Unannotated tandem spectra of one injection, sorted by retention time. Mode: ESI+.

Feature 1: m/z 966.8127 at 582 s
(184.048;126)
(207.096;176)
(221.086;170)
(233.011;119)
(295.123;139)
(302.141;130)
(327.143;123)
(327.181;179)
(329.160;135)
(331.189;123)
(332.134;132)
(332.206;172)
(368.284;126)
(482.817;128)
(506.076;143)
(515.627;146)
(516.196;119)
(581.163;344)
(581.240;126)
(582.165;309)
(588.579;126)
(636.755;121)
(637.217;968)
(638.230;278)
(639.229;247)
(659.194;999)
(660.194;406)
(661.212;342)

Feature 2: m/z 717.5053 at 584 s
(104.099;60)
(109.081;44)
(109.096;55)
(125.089;42)
(135.105;65)
(138.045;56)
(149.121;70)
(163.141;46)
(184.061;999)
(185.066;65)
(293.263;48)
(308.285;43)
(333.822;41)
(339.267;264)
(340.269;115)
(341.268;43)
(366.112;56)
(378.253;71)
(575.501;50)
(675.228;41)

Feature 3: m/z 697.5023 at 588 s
(122.103;164)
(139.069;133)
(146.977;422)
(184.067;181)
(211.119;129)
(242.079;126)
(247.025;120)
(280.141;120)
(305.093;122)
(322.104;116)
(337.262;114)
(341.718;141)
(347.056;135)
(514.441;896)
(515.449;636)
(516.444;146)
(526.089;124)
(526.327;146)
(581.220;225)
(622.141;124)
(638.432;999)
(639.435;398)
(640.442;204)
(640.515;137)
(657.250;133)
(658.258;154)
(659.266;525)
(697.505;346)

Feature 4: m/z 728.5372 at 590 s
(97.868;142)
(111.111;117)
(119.081;119)
(184.068;732)
(209.046;126)
(224.243;155)
(253.244;121)
(263.232;163)
(264.268;135)
(293.206;190)
(294.301;186)
(307.290;263)
(308.292;174)
(334.145;119)
(337.073;150)
(337.264;999)
(338.266;362)
(339.278;292)
(343.662;131)
(364.256;157)
(392.281;270)
(406.318;133)
(466.304;148)
(494.264;117)
(504.337;155)
(521.242;119)
(588.524;135)
(589.536;226)

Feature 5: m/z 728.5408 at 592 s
(97.062;165)
(107.088;176)
(108.090;178)
(130.090;146)
(133.095;140)
(135.115;247)
(146.981;135)
(161.136;142)
(162.129;135)
(165.160;167)
(168.056;144)
(184.069;999)
(288.924;174)
(294.309;254)
(307.290;217)
(308.298;167)
(337.265;915)
(338.274;213)
(339.276;165)
(353.192;137)
(390.274;208)
(392.285;466)
(403.145;155)
(442.085;137)
(443.201;162)
(589.536;306)
(590.544;178)
(591.530;165)

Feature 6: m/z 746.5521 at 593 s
(184.069;999)
(185.072;55)
(265.250;52)
(308.287;93)
(339.283;66)
(603.522;48)
(605.536;615)
(606.539;248)
(607.546;73)

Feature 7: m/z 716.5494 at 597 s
(110.076;53)
(123.114;87)
(125.001;59)
(125.098;50)
(147.038;64)
(149.138;49)
(155.940;46)
(166.163;54)
(168.071;49)
(184.072;999)
(185.073;57)
(204.949;55)
(205.188;47)
(219.209;47)
(241.176;46)
(264.267;52)
(275.278;82)
(280.294;48)
(293.283;73)
(312.259;48)
(321.020;50)
(339.286;521)
(340.293;177)
(350.222;46)
(425.060;55)
(577.495;78)
(577.529;111)
(713.521;48)

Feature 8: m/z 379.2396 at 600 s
(104.107;155)
(125.002;255)
(141.017;135)
(151.003;145)
(155.910;137)
(161.969;151)
(164.140;141)
(171.994;141)
(180.955;181)
(184.070;999)
(184.108;141)
(194.017;130)
(213.929;130)
(222.964;163)
(224.041;133)
(236.241;143)
(237.988;135)
(242.009;198)
(250.057;137)
(251.042;130)
(262.250;190)
(264.265;334)
(265.308;179)
(268.021;128)
(270.017;128)
(278.078;130)
(339.909;130)
(348.260;145)

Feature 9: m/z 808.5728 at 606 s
(95.082;58)
(99.923;56)
(104.099;59)
(146.980;651)
(147.981;58)
(184.072;999)
(204.084;80)
(207.996;80)
(290.149;55)
(465.233;68)
(465.689;55)
(467.251;57)
(504.337;68)
(513.240;56)
(603.526;410)
(604.530;133)
(624.322;59)
(625.507;571)
(625.603;55)
(626.509;174)
(627.513;130)
(628.506;70)
(655.877;58)
(735.435;59)
(749.499;395)
(750.498;181)
(751.507;106)
(808.571;603)

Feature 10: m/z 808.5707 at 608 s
(146.980;999)
(184.070;201)
(465.233;44)
(603.527;260)
(604.528;148)
(625.508;610)
(626.511;257)
(627.513;75)
(724.436;58)
(749.500;632)
(750.503;244)
(751.507;89)
(808.572;906)

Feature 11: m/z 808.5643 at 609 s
(146.979;999)
(184.069;123)
(603.521;278)
(604.523;96)
(625.503;472)
(626.504;211)
(627.506;75)
(749.492;445)
(750.493;192)
(751.495;61)
(808.564;580)

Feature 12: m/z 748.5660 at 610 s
(184.070;999)
(185.074;98)
(605.537;301)
(606.539;144)
(748.563;43)

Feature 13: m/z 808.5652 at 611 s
(146.979;999)
(184.069;176)
(603.521;286)
(604.524;95)
(625.502;692)
(626.507;283)
(627.507;92)
(749.491;639)
(750.496;244)
(751.495;74)
(808.563;739)

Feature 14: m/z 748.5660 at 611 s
(124.998;43)
(184.070;999)
(185.072;82)
(265.247;40)
(605.536;301)
(606.539;151)
(607.545;42)
(748.564;44)

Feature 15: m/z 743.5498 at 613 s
(95.082;80)
(98.988;55)
(121.098;75)
(146.979;157)
(169.190;47)
(184.069;938)
(185.071;70)
(265.248;128)
(265.283;75)
(267.262;82)
(308.287;75)
(310.303;67)
(339.287;71)
(560.485;250)
(561.495;85)
(593.519;63)
(603.522;70)
(604.521;80)
(605.536;999)
(606.541;310)
(681.467;62)
(682.462;51)
(683.470;63)
(684.476;272)
(685.481;90)
(686.477;51)
(740.544;86)
(743.550;228)

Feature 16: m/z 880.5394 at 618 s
(124.999;50)
(184.071;999)
(185.075;113)
(222.086;162)
(223.089;59)
(264.261;44)
(282.104;58)
(282.272;46)
(305.979;125)
(354.128;42)
(410.186;52)
(536.295;53)
(735.458;40)

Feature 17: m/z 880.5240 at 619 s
(95.083;42)
(104.104;42)
(125.000;54)
(184.067;999)
(185.068;145)
(186.072;67)
(222.080;194)
(229.131;43)
(264.262;95)
(265.268;48)
(305.968;83)
(356.179;40)
(519.475;64)
(604.507;43)
(736.456;40)

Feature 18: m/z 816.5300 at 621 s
(184.064;999)
(185.068;115)
(629.516;107)
(630.518;55)

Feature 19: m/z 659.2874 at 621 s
(124.094;24)
(128.103;31)
(130.170;25)
(138.046;27)
(140.062;31)
(169.990;26)
(184.062;62)
(204.974;25)
(205.093;24)
(211.014;33)
(253.256;22)
(264.259;22)
(301.129;22)
(333.200;24)
(335.085;22)
(361.168;47)
(370.811;22)
(372.248;22)
(373.749;24)
(421.007;25)
(458.488;23)
(461.190;24)
(506.335;23)
(545.303;24)
(603.524;22)
(639.293;24)
(643.258;26)
(659.287;999)

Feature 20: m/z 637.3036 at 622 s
(93.068;112)
(123.112;118)
(138.047;104)
(140.054;110)
(147.108;193)
(155.129;105)
(155.982;126)
(165.022;279)
(220.176;112)
(229.091;108)
(264.255;198)
(275.125;110)
(283.092;107)
(297.104;147)
(307.209;128)
(336.668;112)
(337.007;139)
(349.977;115)
(353.165;999)
(354.173;151)
(355.173;130)
(460.265;130)
(525.185;240)
(526.195;120)
(581.247;335)
(582.213;240)
(582.247;369)
(637.302;894)

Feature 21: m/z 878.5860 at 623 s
(149.128;122)
(184.067;779)
(185.073;92)
(222.080;116)
(247.229;105)
(248.234;57)
(252.261;282)
(254.237;58)
(264.258;999)
(265.261;321)
(272.247;104)
(282.100;59)
(282.269;321)
(293.360;59)
(341.109;77)
(505.329;60)
(506.470;244)
(518.474;421)
(519.475;267)
(520.485;176)
(536.483;768)
(537.487;262)
(538.496;100)
(548.277;54)
(603.510;67)
(672.387;65)
(860.579;158)
(861.585;61)

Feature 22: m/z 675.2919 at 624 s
(50.939;37)
(97.027;36)
(111.038;40)
(138.051;45)
(162.048;41)
(163.202;40)
(169.995;72)
(171.963;47)
(177.165;53)
(184.067;451)
(186.967;36)
(259.988;37)
(261.989;37)
(264.260;58)
(268.098;37)
(352.224;36)
(367.191;93)
(389.758;49)
(398.281;42)
(476.371;38)
(476.918;44)
(546.287;40)
(570.655;40)
(589.218;52)
(589.908;50)
(619.211;38)
(643.260;38)
(675.292;999)

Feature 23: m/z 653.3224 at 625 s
(124.995;33)
(184.067;101)
(184.956;32)
(185.072;34)
(190.027;31)
(225.063;65)
(245.041;33)
(245.093;31)
(254.195;41)
(255.072;89)
(287.117;35)
(297.114;51)
(301.193;31)
(311.135;65)
(329.145;38)
(329.321;32)
(335.191;54)
(337.185;65)
(353.177;67)
(367.194;145)
(447.163;105)
(448.163;33)
(585.269;38)
(597.265;79)
(598.268;36)
(621.292;38)
(638.348;37)
(653.323;999)

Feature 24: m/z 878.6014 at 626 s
(184.070;863)
(186.069;62)
(222.086;108)
(252.262;166)
(264.263;999)
(265.266;223)
(277.967;57)
(282.272;203)
(283.275;71)
(300.114;64)
(304.083;94)
(318.102;56)
(341.113;90)
(342.112;55)
(452.194;91)
(490.355;57)
(506.354;78)
(506.483;140)
(518.482;446)
(518.560;58)
(519.489;90)
(520.493;119)
(536.493;604)
(537.500;203)
(625.236;58)
(698.573;92)
(741.518;62)
(860.594;106)

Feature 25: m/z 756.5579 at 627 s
(184.074;999)
(756.560;345)

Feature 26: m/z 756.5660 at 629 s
(184.076;999)
(185.079;69)
(756.567;501)

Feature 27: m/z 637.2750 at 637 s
(121.061;26)
(132.087;25)
(147.113;73)
(163.132;32)
(181.021;40)
(184.065;67)
(213.057;46)
(223.074;28)
(253.184;37)
(271.194;54)
(293.150;28)
(295.096;26)
(301.131;46)
(369.168;63)
(415.044;27)
(449.128;228)
(449.189;31)
(450.133;79)
(469.090;32)
(495.417;32)
(502.338;31)
(515.798;25)
(525.155;36)
(526.165;28)
(581.220;140)
(582.214;63)
(583.214;28)
(637.276;999)

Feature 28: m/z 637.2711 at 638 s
(98.981;16)
(119.084;20)
(147.109;31)
(148.110;21)
(151.992;18)
(184.063;45)
(187.135;16)
(197.121;17)
(213.055;25)
(227.035;19)
(239.035;84)
(243.153;19)
(253.183;19)
(269.119;17)
(271.190;57)
(295.091;34)
(392.217;16)
(393.063;38)
(449.124;312)
(450.130;105)
(451.129;20)
(525.149;33)
(525.219;16)
(526.145;26)
(581.212;92)
(582.220;21)
(583.218;24)
(637.270;999)

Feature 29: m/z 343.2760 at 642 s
(124.997;350)
(184.068;999)
(185.072;49)
(256.252;44)
(264.260;838)
(265.263;123)

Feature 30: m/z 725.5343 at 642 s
(146.977;332)
(184.067;278)
(185.070;45)
(542.473;999)
(543.476;364)
(544.479;76)
(666.462;886)
(667.465;328)
(668.468;62)
(725.534;393)

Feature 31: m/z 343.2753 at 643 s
(98.981;83)
(124.996;356)
(184.067;999)
(185.070;101)
(256.257;62)
(264.260;752)
(265.262;126)

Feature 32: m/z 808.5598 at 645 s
(95.084;43)
(109.096;40)
(146.978;438)
(147.983;83)
(164.991;43)
(184.068;999)
(185.067;55)
(283.992;49)
(284.986;40)
(285.988;48)
(465.224;59)
(506.348;51)
(521.250;97)
(523.244;42)
(603.522;176)
(604.514;99)
(625.499;280)
(626.503;159)
(627.501;81)
(749.485;281)
(750.485;130)
(751.496;44)
(808.559;348)

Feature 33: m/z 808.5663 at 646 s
(146.979;570)
(184.070;999)
(185.072;58)
(207.996;47)
(283.997;42)
(284.994;58)
(285.994;59)
(465.226;100)
(521.257;79)
(603.518;213)
(604.528;76)
(623.487;41)
(624.497;45)
(625.501;357)
(626.506;100)
(627.510;44)
(749.493;337)
(750.497;193)
(808.567;371)

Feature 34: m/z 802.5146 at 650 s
(104.109;150)
(146.982;323)
(184.072;999)
(185.077;125)
(265.988;167)
(266.994;218)
(283.996;773)
(284.995;202)
(304.089;124)
(305.036;118)
(318.105;135)
(329.113;135)
(333.201;99)
(376.111;141)
(388.185;238)
(489.354;224)
(500.308;137)
(502.491;196)
(505.345;130)
(506.348;116)
(520.506;222)
(521.261;149)
(536.266;207)
(601.516;107)
(613.342;182)
(617.548;180)
(629.331;109)
(688.411;127)

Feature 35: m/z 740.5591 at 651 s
(146.982;109)
(184.073;999)
(185.077;95)
(337.271;50)
(339.205;72)
(340.204;45)
(400.219;48)
(504.342;51)
(537.521;86)
(538.527;46)
(597.485;61)
(598.486;42)
(601.517;51)
(683.496;262)
(684.504;74)
(740.562;400)

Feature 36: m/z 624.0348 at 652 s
(477.988;56)
(540.007;161)
(558.017;41)
(622.031;999)

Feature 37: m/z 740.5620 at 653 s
(104.104;48)
(146.983;146)
(184.074;999)
(185.078;90)
(337.272;65)
(537.527;74)
(538.527;55)
(559.504;53)
(597.486;129)
(598.486;71)
(603.533;50)
(683.497;202)
(684.500;58)
(740.564;176)

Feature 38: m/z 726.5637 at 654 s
(146.983;319)
(184.074;459)
(185.076;69)
(229.143;41)
(251.242;40)
(312.328;41)
(337.277;151)
(338.282;95)
(361.266;66)
(363.293;54)
(390.273;42)
(502.501;102)
(542.493;955)
(542.635;47)
(543.496;454)
(544.503;101)
(666.487;999)
(667.493;248)
(668.491;70)
(669.513;45)
(726.568;198)

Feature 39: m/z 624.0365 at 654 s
(477.993;51)
(540.010;160)
(558.021;54)
(622.035;999)

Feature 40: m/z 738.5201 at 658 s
(93.073;45)
(125.002;78)
(130.145;49)
(137.134;49)
(146.985;60)
(175.154;46)
(184.077;999)
(185.082;240)
(186.081;73)
(201.173;46)
(221.236;51)
(246.950;45)
(263.170;45)
(269.003;51)
(279.273;73)
(287.240;45)
(297.178;52)
(304.271;68)
(537.540;58)
(554.526;50)
(559.523;56)
(565.188;46)
(573.540;54)
(597.498;438)
(598.501;144)
(599.505;124)
(683.507;79)
(735.578;90)

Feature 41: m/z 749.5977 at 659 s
(184.076;999)
(185.079;111)
(282.282;61)
(337.279;41)
(568.531;61)
(586.547;46)
(605.555;232)
(606.562;101)
(607.561;51)

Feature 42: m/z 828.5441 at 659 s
(146.983;223)
(184.074;999)
(185.079;84)
(186.082;105)
(283.020;225)
(284.006;92)
(304.094;108)
(305.984;520)
(306.983;161)
(317.040;78)
(318.118;91)
(369.144;137)
(374.173;145)
(388.187;97)
(419.175;93)
(489.365;82)
(500.314;173)
(513.256;80)
(545.386;247)
(547.476;81)
(572.338;98)
(599.477;94)
(605.541;89)
(624.386;82)
(628.392;192)
(683.461;262)
(684.462;143)
(685.466;93)

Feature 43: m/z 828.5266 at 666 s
(146.980;352)
(184.071;999)
(304.089;133)
(305.977;561)
(306.980;96)
(367.275;83)
(374.164;63)
(376.112;85)
(388.184;74)
(428.207;77)
(460.200;95)
(489.346;103)
(499.374;67)
(500.305;130)
(502.251;129)
(513.252;74)
(529.387;83)
(545.376;105)
(572.329;103)
(573.331;64)
(599.458;70)
(613.346;65)
(624.368;66)
(628.390;85)
(643.458;73)
(669.364;76)
(683.444;265)
(684.444;161)

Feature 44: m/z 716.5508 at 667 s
(184.070;626)
(252.264;220)
(253.265;42)
(264.263;999)
(265.266;216)
(272.252;47)
(282.272;133)
(506.482;77)
(518.481;240)
(519.484;82)
(520.494;58)
(536.492;123)
(537.496;53)
(698.539;62)

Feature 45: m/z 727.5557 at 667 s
(146.979;455)
(184.070;999)
(185.071;56)
(337.262;43)
(521.443;54)
(522.514;57)
(542.475;99)
(543.422;41)
(544.495;451)
(545.496;154)
(546.497;44)
(666.466;71)
(668.484;543)
(669.487;207)
(670.485;47)
(725.540;59)
(727.557;248)

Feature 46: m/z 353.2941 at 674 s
(93.066;45)
(95.083;53)
(98.984;41)
(124.999;200)
(184.071;999)
(185.077;76)
(230.138;44)
(264.264;129)
(266.279;51)

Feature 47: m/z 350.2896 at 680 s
(81.910;63)
(95.087;54)
(104.103;56)
(107.081;64)
(112.987;53)
(119.091;63)
(124.998;217)
(126.997;62)
(128.061;54)
(142.988;67)
(148.079;59)
(155.065;56)
(163.148;54)
(172.173;54)
(184.071;999)
(185.078;98)
(185.099;70)
(186.125;64)
(188.102;75)
(230.138;80)
(230.167;63)
(230.870;56)
(257.135;56)
(264.264;408)
(265.269;184)
(278.277;52)
(293.116;56)
(314.870;65)

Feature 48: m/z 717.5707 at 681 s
(184.069;999)
(185.071;64)
(266.276;49)
(538.504;110)
(539.509;50)
(573.473;109)
(574.475;54)

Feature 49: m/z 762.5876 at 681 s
(184.069;999)
(185.073;60)
(264.262;93)
(282.271;244)
(300.281;119)
(564.520;66)
(582.529;308)
(583.532;137)
(600.541;114)
(601.545;51)

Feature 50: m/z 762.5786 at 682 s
(184.067;999)
(185.068;92)
(264.259;126)
(265.241;71)
(282.268;383)
(283.272;87)
(300.278;205)
(301.281;54)
(318.286;51)
(564.511;97)
(565.515;51)
(582.522;537)
(583.525;229)
(584.528;43)
(600.533;193)
(601.538;72)
(760.555;40)

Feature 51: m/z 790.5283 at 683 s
(109.099;45)
(123.110;46)
(137.127;41)
(184.066;999)
(185.069;126)
(265.242;60)
(267.258;81)
(339.277;62)
(341.293;74)
(352.270;101)
(603.512;179)
(604.515;135)
(605.525;979)
(606.529;391)
(607.531;104)
(647.474;72)
(787.570;75)

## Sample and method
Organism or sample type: Homo sapiens
Mass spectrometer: maXis
Study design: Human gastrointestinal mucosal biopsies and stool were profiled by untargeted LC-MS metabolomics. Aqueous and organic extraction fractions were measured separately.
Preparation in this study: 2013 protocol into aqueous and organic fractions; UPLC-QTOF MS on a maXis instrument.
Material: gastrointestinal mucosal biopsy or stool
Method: organic extract, maXis
Title: Human dataset
